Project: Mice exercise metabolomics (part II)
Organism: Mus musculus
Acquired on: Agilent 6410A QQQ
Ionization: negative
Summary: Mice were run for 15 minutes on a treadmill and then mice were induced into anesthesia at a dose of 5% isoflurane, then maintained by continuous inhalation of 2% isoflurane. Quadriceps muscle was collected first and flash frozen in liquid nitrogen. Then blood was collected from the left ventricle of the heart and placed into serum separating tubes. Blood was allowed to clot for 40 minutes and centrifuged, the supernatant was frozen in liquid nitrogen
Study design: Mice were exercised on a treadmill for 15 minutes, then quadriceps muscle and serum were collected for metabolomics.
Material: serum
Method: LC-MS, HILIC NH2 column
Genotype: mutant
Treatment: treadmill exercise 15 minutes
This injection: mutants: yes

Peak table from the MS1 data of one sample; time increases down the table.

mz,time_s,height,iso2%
446.968,1088,2.2e3,-
719.056,1088,2.0e3,-
737.046,1088,1.9e3,-
447.015,1088,1.7e3,-
807.977,1088,1.2e3,-
797.011,1088,1.1e3,-
696.321,1089,2.6e3,-
926.044,1089,1.7e3,-
1142.034,1089,1.6e3,22
360.107,1089,1.5e3,-
1092.082,1089,1.4e3,-
138.983,1089,1.4e3,-
564.952,1089,1.3e3,-
1158.005,1089,1.3e3,-
918.053,1089,1.3e3,-
388.998,1089,1.0e3,-
739.052,1089,9.4e2,-
945.025,1089,8.1e2,-
1119.540,1089,7.7e2,-
173.017,1090,2.6e3,-
907.568,1090,2.2e3,-
899.078,1090,2.0e3,-
708.153,1090,1.5e3,-
157.126,1090,1.3e3,-
349.212,1090,8.4e2,-
1149.047,1090,8.0e2,-
150.982,1091,2.6e3,-
1073.102,1091,1.8e3,-
1100.068,1091,1.7e3,-
703.074,1091,1.6e3,-
696.411,1091,1.2e3,-
143.111,1091,9.8e2,-
693.086,1092,2.5e3,-
1087.094,1092,1.4e3,-
96.971,1092,1.2e3,-
1054.123,1092,1.2e3,-
457.108,1092,1.1e3,-
171.141,1092,9.8e2,-
1111.066,1092,9.1e2,-
138.981,1093,1.8e3,-
711.094,1093,1.6e3,-
654.123,1093,1.2e3,-
1089.075,1093,8.4e2,-
370.026,1094,2.1e3,-
336.017,1094,1.6e3,-
401.062,1094,1.4e3,-
146.048,1094,1.2e3,-
128.038,1094,1.0e3,-
766.164,1094,9.4e2,-
256.237,1094,7.9e2,-
451.015,1095,1.7e3,-
155.048,1095,1.4e3,-
484.974,1095,1.1e3,-
132.033,1095,8.4e2,-
528.993,1095,8.1e2,-
137.033,1096,8.6e2,-
194.908,1097,1.7e3,-
248.977,1099,2.4e3,-
189.042,1099,9.6e2,-
199.807,1099,9.2e2,-
134.929,1099,8.8e2,-
115.078,1100,9.0e2,-
136.937,1102,1.5e3,-
303.089,1102,9.1e2,-
283.267,1103,1.7e3,-
345.092,1103,1.2e3,-
503.276,1103,9.1e2,-
330.083,1103,8.2e2,-
250.979,1104,9.9e2,-
288.912,1105,3.2e3,-
234.922,1105,2.0e3,-
292.893,1105,1.4e3,-
255.823,1105,1.1e3,-
174.953,1106,2.2e3,-
173.959,1106,1.1e3,-
210.998,1106,9.8e2,-
327.017,1106,9.2e2,-
274.055,1107,1.5e3,-
310.905,1107,8.7e2,-
470.256,1108,1.1e3,-
250.983,1108,1.1e3,-
662.160,1108,1.1e3,-
170.902,1108,8.8e2,-
261.060,1109,1.3e3,-
160.845,1109,1.3e3,-
339.037,1109,1.1e3,-
268.903,1109,9.0e2,-
325.021,1110,2.1e3,-
138.943,1110,1.1e3,-
214.917,1110,8.4e2,-
195.813,1111,1.6e3,-
287.914,1111,1.3e3,-
197.809,1112,2.1e3,-
199.808,1112,1.1e3,-
255.827,1112,9.7e2,-
205.037,1113,1.1e3,-
256.239,1114,8.2e2,-
207.071,1115,3.6e3,-
157.126,1116,1.4e3,-
199.046,1116,9.5e2,-
